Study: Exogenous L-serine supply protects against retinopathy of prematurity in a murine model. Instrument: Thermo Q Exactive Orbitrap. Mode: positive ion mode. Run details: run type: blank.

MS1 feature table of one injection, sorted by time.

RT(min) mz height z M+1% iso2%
13.17 176.103 4.8e5 1 5 -
13.17 142.026 3.5e5 - - -
13.17 220.003 8.2e4 - - -
13.19 164.008 9.2e4 - - -
13.19 103.955 9.1e4 - - -
13.26 103.955 8.5e4 - - -
13.51 103.955 9.0e4 - - -
13.51 220.925 5.6e4 - - -
13.60 142.948 5.9e4 - - -
13.72 613.158 1.6e5 1 23 8
13.72 307.082 1.2e5 2 19 -
13.72 262.050 5.4e4 - - -
13.74 184.073 6.8e5 1 4 -
13.74 103.955 8.7e4 - - -
13.86 103.955 9.1e4 - - -
14.13 399.144 1.1e5 1 18 -
14.13 103.955 8.7e4 - - -
14.27 103.955 9.4e4 - - -
14.80 103.955 7.7e4 - - -
14.80 349.074 5.9e4 - - -
14.89 103.955 8.3e4 - - -
15.12 103.955 7.7e4 - - -
15.17 106.087 1.9e5 - - -
15.44 90.092 1.3e5 - - -
15.58 103.955 8.3e4 - - -
15.74 322.076 2.5e5 1 11 -
15.74 344.058 2.4e5 1 10 -
16.02 247.108 8.7e4 1 10 -
16.04 229.050 4.4e5 - - -
16.04 239.001 3.3e5 - - -
16.04 281.048 2.2e5 - - -
16.04 103.955 9.0e4 - - -
16.11 138.105 8.1e4 - - -
16.11 130.097 6.4e4 - - -
16.11 138.058 6.3e4 - - -
16.18 225.126 6.1e4 - - -
16.27 263.037 9.2e4 - - -
16.29 72.081 2.3e5 1 4 -
16.48 263.082 5.6e4 - - -
16.54 128.953 5.9e4 - - -
